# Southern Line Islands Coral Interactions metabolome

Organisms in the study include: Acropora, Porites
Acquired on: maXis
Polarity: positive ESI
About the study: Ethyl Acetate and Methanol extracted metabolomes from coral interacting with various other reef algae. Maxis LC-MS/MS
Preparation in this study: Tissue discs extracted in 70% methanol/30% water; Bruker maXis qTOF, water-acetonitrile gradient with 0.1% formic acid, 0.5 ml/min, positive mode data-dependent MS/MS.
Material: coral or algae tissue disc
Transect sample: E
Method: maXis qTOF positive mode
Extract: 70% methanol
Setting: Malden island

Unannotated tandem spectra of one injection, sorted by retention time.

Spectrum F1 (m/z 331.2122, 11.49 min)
m/z	rel. int.
97.061	810
127.111	885
130.074	622
170.999	603
174.147	848
229.896	999
240.263	867
275.171	659
277.146	622
279.819	754
289.182	641
328.877	622
329.151	584
329.193	792

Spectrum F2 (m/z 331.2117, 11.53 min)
m/z	rel. int.
157.121	136
173.050	95
183.134	95
191.056	118
220.863	88
231.140	86
240.267	111
257.129	97
261.131	136
262.113	95
263.129	90
275.131	95
329.198	199
331.208	999

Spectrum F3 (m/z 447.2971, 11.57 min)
m/z	rel. int.
153.052	69
249.064	72
259.041	63
261.037	68
273.094	68
347.266	65
389.296	78
416.245	63
445.240	72
445.279	168
445.327	116
445.336	87
445.364	135
447.293	999

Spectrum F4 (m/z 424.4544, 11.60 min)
m/z	rel. int.
109.099	130
123.041	139
149.129	151
172.167	214
177.162	185
195.058	130
231.140	142
235.173	162
265.218	156
266.195	133
267.186	133
295.165	139
296.326	209
424.452	999

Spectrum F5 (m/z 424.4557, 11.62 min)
m/z	rel. int.
137.058	196
158.149	196
172.167	548
173.173	189
184.113	185
192.072	185
251.116	189
287.089	196
294.174	189
323.204	285
334.180	211
359.153	222
417.200	185
424.451	999

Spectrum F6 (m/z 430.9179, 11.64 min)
m/z	rel. int.
124.085	104
144.987	104
158.872	100
158.963	914
160.968	102
183.096	102
226.951	999
227.956	147
361.264	118
371.220	102
429.219	187
429.279	409
429.324	289
429.393	102

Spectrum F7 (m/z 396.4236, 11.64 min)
m/z	rel. int.
95.083	277
132.106	188
140.142	153
163.076	144
210.212	147
215.030	156
266.298	141
284.289	185
298.305	144
307.191	156
331.186	141
333.199	243
343.220	147
396.419	999

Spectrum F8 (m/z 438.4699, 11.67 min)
m/z	rel. int.
109.100	140
121.063	79
123.042	142
154.102	79
186.184	88
211.106	85
215.226	91
249.074	79
274.336	79
315.911	82
329.241	84
435.291	96
436.459	116
438.464	999

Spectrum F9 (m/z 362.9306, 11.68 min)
m/z	rel. int.
158.963	999
181.092	157
193.083	305
205.148	165
226.954	543
233.117	241
235.141	151
249.184	215
276.158	230
302.213	224
360.258	176
361.155	174
361.234	884
361.269	935

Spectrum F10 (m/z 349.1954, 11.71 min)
m/z	rel. int.
111.045	533
123.036	780
158.092	447
191.062	428
205.007	400
212.147	475
233.119	428
237.106	428
263.202	409
289.176	485
303.240	495
315.156	475
347.202	999
347.258	457

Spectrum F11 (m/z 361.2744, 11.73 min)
m/z	rel. int.
113.898	248
158.964	999
161.056	281
170.046	221
191.072	226
236.103	359
239.840	292
251.159	237
257.073	265
275.135	243
291.081	276
301.174	375
359.193	237
361.271	591

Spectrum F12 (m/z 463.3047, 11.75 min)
m/z	rel. int.
115.868	151
163.068	146
181.079	170
261.063	140
331.189	165
337.156	149
351.104	140
365.248	143
430.761	157
443.346	205
461.276	400
461.316	464
461.349	532
463.298	999

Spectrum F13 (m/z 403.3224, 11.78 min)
m/z	rel. int.
133.977	505
134.964	526
163.072	559
188.068	559
214.108	602
263.161	580
277.153	655
291.152	763
313.196	999
347.159	699
361.249	537
396.719	537
401.211	569
401.288	774

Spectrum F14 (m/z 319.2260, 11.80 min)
m/z	rel. int.
123.078	596
124.045	631
150.088	561
193.083	648
203.108	859
217.118	719
225.109	579
235.126	806
251.087	596
258.195	789
260.159	579
291.153	596
301.133	579
317.192	999

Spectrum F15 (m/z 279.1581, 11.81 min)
m/z	rel. int.
106.076	417
158.092	362
165.947	450
169.971	362
171.966	362
178.078	472
181.966	384
194.005	999
207.866	55
212.010	439
213.102	154
254.063	351
264.165	483

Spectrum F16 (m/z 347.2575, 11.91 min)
m/z	rel. int.
111.001	512
137.110	512
163.079	500
193.089	602
218.091	551
235.090	512
237.100	627
244.098	500
272.170	692
275.147	500
291.159	999
319.921	500
345.235	589
347.253	679

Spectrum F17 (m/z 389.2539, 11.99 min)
m/z	rel. int.
137.098	44
183.061	47
195.096	43
205.033	44
219.855	45
222.121	46
235.096	47
255.100	52
263.131	46
333.268	45
341.195	47
358.271	47
387.239	86
389.248	999

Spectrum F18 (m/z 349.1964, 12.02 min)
m/z	rel. int.
113.127	271
122.094	277
123.038	309
138.093	290
193.086	258
193.114	258
205.167	322
215.024	264
235.099	277
251.157	277
275.163	264
293.140	702
347.209	999
347.252	329

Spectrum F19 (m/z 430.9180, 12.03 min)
m/z	rel. int.
104.969	81
153.021	81
158.963	512
226.952	999
277.178	72
292.160	80
345.267	87
361.137	110
389.279	97
398.221	76
429.221	114
429.255	184
429.296	231
429.330	146

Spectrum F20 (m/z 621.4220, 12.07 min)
m/z	rel. int.
177.089	188
226.952	186
282.313	497
284.291	218
340.353	147
377.211	229
492.555	177
492.664	175
520.573	311
522.420	153
551.331	169
617.449	156
619.399	287
621.417	999

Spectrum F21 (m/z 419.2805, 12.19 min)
m/z	rel. int.
121.039	457
123.114	473
155.067	663
191.067	706
233.111	577
293.169	801
333.167	654
349.162	767
358.254	457
401.190	775
401.296	569
417.245	999
417.292	826
417.342	534

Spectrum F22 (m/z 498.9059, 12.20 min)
m/z	rel. int.
124.054	83
156.968	82
158.963	999
226.951	277
251.127	96
254.282	89
291.168	83
452.479	97
478.535	146
479.533	81
495.568	138
496.327	164
496.546	460
497.304	93

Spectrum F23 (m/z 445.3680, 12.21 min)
m/z	rel. int.
107.977	481
178.989	735
193.158	545
296.331	454
315.242	590
331.153	681
335.186	654
359.262	699
360.271	463
379.190	472
404.321	518
412.805	454
441.447	463
443.359	999

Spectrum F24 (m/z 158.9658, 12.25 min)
m/z	rel. int.
98.968	842
104.991	940
105.061	529
145.072	999
157.088	529

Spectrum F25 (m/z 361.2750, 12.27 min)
m/z	rel. int.
70.072	468
72.970	562
158.966	770
175.149	572
180.986	541
188.979	531
190.982	500
191.060	489
225.122	500
305.141	510
344.240	604
359.206	926
359.255	676
361.277	999

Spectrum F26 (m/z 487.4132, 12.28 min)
m/z	rel. int.
121.095	168
185.112	175
217.119	181
226.947	231
235.085	168
253.193	201
317.152	175
319.173	168
399.290	188
399.322	211
484.492	247
485.364	254
485.400	471
487.408	999

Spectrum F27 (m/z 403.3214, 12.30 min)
m/z	rel. int.
125.105	599
193.082	799
249.177	587
274.902	623
313.192	587
314.161	705
319.187	893
331.203	999
343.214	893
346.184	611
346.269	623
401.208	646
401.262	611
401.295	717

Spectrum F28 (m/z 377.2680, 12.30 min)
m/z	rel. int.
99.980	208
121.066	217
123.038	217
175.037	258
193.082	267
209.082	267
248.191	217
249.104	217
277.131	262
301.130	230
320.195	226
321.210	217
361.166	258
375.243	999

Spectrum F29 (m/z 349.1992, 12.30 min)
m/z	rel. int.
118.971	454
123.094	525
123.968	504
165.090	444
193.086	999
215.033	444
221.117	474
239.064	464
243.134	454
261.146	454
271.120	484
291.162	545
293.174	484
347.196	939

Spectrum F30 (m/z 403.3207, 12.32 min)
m/z	rel. int.
97.061	355
121.021	427
222.121	362
226.944	376
249.105	557
279.149	376
317.203	391
359.247	376
359.285	557
401.219	774
401.286	774
401.294	449
401.309	984
403.320	999

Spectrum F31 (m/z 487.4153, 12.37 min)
m/z	rel. int.
122.030	575
122.094	587
137.054	599
182.131	625
226.947	999
231.094	675
235.129	837
247.193	712
351.288	587
428.220	575
470.462	662
485.313	787
485.348	999
485.401	899

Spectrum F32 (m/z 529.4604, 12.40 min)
m/z	rel. int.
56.961	291
185.982	250
279.157	250
349.195	287
361.273	229
433.654	262
447.709	250
515.425	237
526.606	463
526.845	377
527.275	479
527.446	528
527.823	348
529.457	999

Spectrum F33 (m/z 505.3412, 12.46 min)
m/z	rel. int.
191.186	73
256.262	95
301.111	101
335.183	90
407.280	83
416.311	80
443.350	128
445.213	81
502.369	79
503.288	145
503.319	182
503.372	200
503.402	239
505.336	999

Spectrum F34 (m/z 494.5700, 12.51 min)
m/z	rel. int.
158.963	117
181.086	80
221.117	56
226.949	105
242.282	92
254.281	66
267.235	61
272.282	55
316.247	55
339.910	55
357.203	67
491.307	92
492.328	71
494.564	999

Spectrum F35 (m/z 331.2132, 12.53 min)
m/z	rel. int.
114.088	768
123.083	883
132.988	999
195.093	711
229.098	691
240.263	922
248.156	864
249.843	902
263.127	768
269.268	999
271.090	691
273.162	845
274.169	672
329.188	941

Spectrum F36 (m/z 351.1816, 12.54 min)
m/z	rel. int.
55.036	370
123.078	353
161.084	431
185.115	456
203.139	388
211.889	568
219.096	396
235.136	448
237.108	370
253.144	413
267.120	353
291.221	413
349.178	999
349.234	370

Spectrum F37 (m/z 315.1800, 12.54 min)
m/z	rel. int.
109.101	881
111.078	666
135.117	764
198.121	960
199.117	842
200.098	862
202.096	999
203.122	881
212.147	823
218.199	842
226.125	783
257.102	842
313.223	783
315.177	979

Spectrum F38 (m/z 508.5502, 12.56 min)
m/z	rel. int.
158.962	309
254.282	339
257.141	216
267.112	295
335.141	205
372.172	227
464.512	250
477.293	209
505.035	216
505.326	902
505.381	231
505.531	231
506.336	999
506.423	205

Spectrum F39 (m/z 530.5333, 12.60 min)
m/z	rel. int.
209.076	289
215.142	315
235.137	273
277.142	384
309.216	258
378.266	294
461.354	342
481.169	258
497.818	268
527.367	336
527.440	373
528.406	263
528.452	310
530.530	999

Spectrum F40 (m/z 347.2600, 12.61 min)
m/z	rel. int.
107.872	629
121.104	766
123.042	657
123.081	643
193.084	643
210.092	739
221.133	698
233.118	602
254.157	794
286.167	739
291.155	999
318.219	766
333.262	616
345.197	616

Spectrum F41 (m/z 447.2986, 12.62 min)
m/z	rel. int.
134.032	64
147.080	70
181.082	65
188.986	63
279.119	68
287.161	70
321.164	67
391.221	68
392.202	63
445.175	65
445.241	190
445.278	176
445.361	216
447.292	999

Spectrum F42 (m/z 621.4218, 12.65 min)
m/z	rel. int.
137.057	155
165.160	161
216.923	253
226.951	482
254.285	207
282.312	474
284.291	212
297.351	178
305.252	152
492.541	184
507.116	155
618.624	178
619.394	442
621.420	999

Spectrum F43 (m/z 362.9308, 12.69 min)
m/z	rel. int.
121.966	98
151.033	129
158.962	474
191.064	156
207.127	109
215.126	94
226.951	305
227.952	93
233.120	94
251.125	94
278.790	107
304.118	93
361.228	429
361.268	999

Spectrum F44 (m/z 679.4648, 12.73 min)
m/z	rel. int.
165.118	243
257.722	238
265.133	284
271.976	247
294.208	257
334.242	243
345.887	275
353.188	243
607.391	312
608.384	266
663.451	325
664.464	298
677.391	284
679.455	999

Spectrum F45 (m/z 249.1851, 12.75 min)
m/z	rel. int.
123.103	437
130.060	416
135.055	999
148.072	437
236.105	364
247.118	510

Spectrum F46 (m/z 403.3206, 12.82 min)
m/z	rel. int.
183.789	595
191.070	583
211.128	571
223.036	547
249.111	607
289.142	547
293.148	738
315.158	821
315.190	607
331.214	999
335.223	785
361.201	619
364.177	583
401.303	761

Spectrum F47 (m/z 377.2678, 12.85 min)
m/z	rel. int.
107.967	342
123.083	540
125.103	363
155.077	410
165.096	335
193.081	472
218.088	349
235.136	417
289.259	376
295.151	472
317.205	452
375.220	431
375.229	602
375.291	999

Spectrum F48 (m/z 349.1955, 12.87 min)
m/z	rel. int.
123.042	629
123.076	580
137.057	493
138.096	629
145.094	543
151.115	506
181.086	555
185.128	555
223.091	518
244.143	605
258.191	506
277.179	654
287.945	543
289.182	999

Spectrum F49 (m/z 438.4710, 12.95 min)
m/z	rel. int.
93.081	36
123.044	88
126.127	36
127.148	37
137.063	38
138.062	46
186.185	305
187.189	56
200.202	65
214.214	140
228.231	47
242.248	37
255.180	37
438.467	999

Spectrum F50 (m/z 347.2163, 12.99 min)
m/z	rel. int.
103.984	360
123.081	328
161.064	352
213.100	418
238.170	344
249.108	336
273.162	344
277.135	385
281.138	352
287.150	344
291.232	369
301.183	369
345.191	999
345.219	385

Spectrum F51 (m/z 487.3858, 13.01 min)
m/z	rel. int.
121.982	152
139.074	163
179.077	144
226.958	208
291.118	158
330.221	144
401.302	202
418.760	144
429.344	163
431.312	224
431.345	196
473.373	141
485.362	335
487.383	999

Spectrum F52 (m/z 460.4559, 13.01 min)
m/z	rel. int.
100.114	687
101.061	778
116.059	674
191.032	999
199.169	661
213.045	765
225.087	701
257.088	804
272.135	636
293.179	804
373.385	623
375.261	701
389.316	687
443.339	973

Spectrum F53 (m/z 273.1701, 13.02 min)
m/z	rel. int.
94.071	999
104.996	999
111.081	897
119.087	979
146.083	897
171.098	754
175.075	897
196.113	897
212.145	856
216.065	754
226.155	999
230.152	999
258.155	734
261.137	836

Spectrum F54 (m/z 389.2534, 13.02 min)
m/z	rel. int.
129.084	60
135.081	68
148.110	72
166.218	76
189.015	68
233.072	68
277.188	62
303.128	76
319.189	60
319.234	122
331.191	64
332.212	67
387.242	238
389.250	999

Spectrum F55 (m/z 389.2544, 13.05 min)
m/z	rel. int.
177.092	67
178.981	67
184.987	79
191.064	63
193.087	72
206.126	77
267.127	64
283.184	67
293.144	72
319.227	63
331.110	67
331.190	64
387.230	153
389.250	999

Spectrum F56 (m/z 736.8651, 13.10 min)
m/z	rel. int.
158.963	304
163.109	266
165.098	271
185.117	261
209.077	282
226.952	999
253.071	434
271.085	461
362.924	386
386.219	266
425.264	277
605.262	282
634.901	326
651.657	271

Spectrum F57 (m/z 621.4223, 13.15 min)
m/z	rel. int.
158.967	184
200.952	181
216.919	269
226.948	999
284.982	236
305.194	184
317.202	206
348.981	192
352.914	192
398.239	184
417.182	254
508.547	192
619.393	442
621.416	826

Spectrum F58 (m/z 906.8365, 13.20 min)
m/z	rel. int.
226.950	282
362.922	383
401.309	130
403.327	174
430.908	379
478.495	123
498.830	117
498.896	528
522.593	286
566.884	310
634.873	999
648.135	117
702.867	255
838.832	172

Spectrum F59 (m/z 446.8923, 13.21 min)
m/z	rel. int.
97.067	208
106.950	568
158.966	333
174.934	270
226.954	396
242.925	999
263.894	219
264.918	325
281.098	231
375.206	243
431.203	298
444.280	216
445.269	745
445.369	560

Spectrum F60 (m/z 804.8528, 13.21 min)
m/z	rel. int.
97.104	456
158.961	675
159.040	456
226.952	999
293.240	456
365.085	421
368.982	421
430.912	771
430.944	421
471.378	447
522.588	719
522.617	447
634.872	482
645.488	421

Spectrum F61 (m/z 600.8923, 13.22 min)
m/z	rel. int.
115.072	291
120.042	327
174.943	363
226.953	999
294.929	424
323.147	327
362.923	533
379.226	345
430.917	654
468.280	303
532.805	297
568.838	333
598.353	442
598.886	297

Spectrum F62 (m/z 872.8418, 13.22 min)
m/z	rel. int.
90.979	375
158.957	413
226.952	999
242.934	480
362.926	663
367.199	365
397.161	442
413.113	605
474.226	384
493.006	375
498.898	528
598.865	432
681.583	423
792.787	394

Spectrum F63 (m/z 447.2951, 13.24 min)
m/z	rel. int.
191.926	226
239.921	246
249.149	236
273.153	226
293.137	241
333.199	281
387.183	256
387.244	231
389.232	236
391.225	236
393.749	286
400.220	246
445.228	241
447.289	999

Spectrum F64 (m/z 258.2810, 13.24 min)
m/z	rel. int.
91.055	450
113.057	374
114.128	458
136.921	389
149.107	374
158.924	313
170.930	343
174.115	336
176.981	313
178.991	999
198.943	389
199.112	328
216.946	320
256.159	374

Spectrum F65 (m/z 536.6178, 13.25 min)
m/z	rel. int.
158.964	275
160.973	166
220.935	305
232.931	216
273.034	163
309.200	173
315.193	173
326.824	173
336.798	176
338.879	216
394.859	332
407.814	169
534.853	183
536.613	999

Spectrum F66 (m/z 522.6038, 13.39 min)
m/z	rel. int.
124.083	559
171.100	494
237.106	559
237.139	462
277.143	526
293.130	526
296.205	526
307.146	494
321.168	473
379.105	473
395.172	537
506.532	494
519.270	537
522.599	999

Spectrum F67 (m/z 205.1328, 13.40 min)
m/z	rel. int.
105.069	356
114.955	406
117.064	347
119.091	390
120.951	999
120.990	356
121.102	339
127.973	339
171.968	567
175.001	364
176.902	347
178.930	432
184.951	457
198.938	432

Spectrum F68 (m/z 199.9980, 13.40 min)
m/z	rel. int.
89.941	451
91.948	615
96.945	739
116.980	490
122.946	874
138.960	586
140.932	538
140.959	864
143.975	509
147.058	490
156.970	999
158.971	538
173.053	500
190.973	577

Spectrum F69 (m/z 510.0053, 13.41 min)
m/z	rel. int.
261.082	722
281.138	630
302.074	799
333.886	707
339.877	630
348.885	753
387.185	661
402.010	676
446.130	999
453.216	630
491.204	722
507.297	707
507.328	876
508.342	661

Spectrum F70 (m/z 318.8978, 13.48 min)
m/z	rel. int.
113.127	702
137.138	999
165.986	733
171.981	796
191.064	702
193.089	952
207.013	733
210.114	702
213.210	843
224.927	765
244.926	781
260.915	749
277.937	905
316.194	749

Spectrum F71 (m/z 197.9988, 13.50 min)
m/z	rel. int.
103.053	304
117.009	311
118.919	558
120.956	398
135.945	311
138.956	594
155.074	319
156.958	803
156.975	340
158.967	999
166.975	333
174.976	579
176.976	362
190.905	413

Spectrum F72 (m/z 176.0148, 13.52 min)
m/z	rel. int.
90.091	122
91.070	611
106.993	533
120.958	366
130.044	266
131.083	411
133.975	621
135.950	566
138.951	999
138.967	655
139.890	422
155.903	455
159.048	566

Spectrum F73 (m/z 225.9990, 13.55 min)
m/z	rel. int.
91.058	480
96.941	509
97.987	490
100.931	809
101.952	879
101.997	480
116.937	470
118.941	699
120.952	709
141.965	500
156.970	460
159.205	509
184.964	999
210.888	529

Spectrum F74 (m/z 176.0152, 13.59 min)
m/z	rel. int.
100.946	473
116.935	358
118.963	473
120.956	368
123.033	463
124.996	400
136.975	421
138.950	999
139.963	410
143.959	410
146.976	368
148.110	494
156.958	389
157.955	410

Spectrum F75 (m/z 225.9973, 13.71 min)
m/z	rel. int.
104.955	331
113.961	209
120.957	209
121.100	182
125.937	232
138.964	999
140.981	236
148.947	400
149.025	195
149.913	200
156.973	395
160.905	209
166.959	186
170.959	191

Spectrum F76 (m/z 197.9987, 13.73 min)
m/z	rel. int.
87.952	233
96.961	180
106.994	193
116.976	165
120.958	221
122.953	177
135.945	169
146.971	173
156.963	429
172.966	169
174.980	999
175.043	197
176.978	185
180.981	217

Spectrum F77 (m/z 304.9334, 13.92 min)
m/z	rel. int.
166.911	306
227.881	298
231.210	306
233.902	451
240.934	403
245.895	749
255.880	354
263.903	999
266.942	346
270.898	419
271.905	451
278.950	395
284.952	290
286.929	370
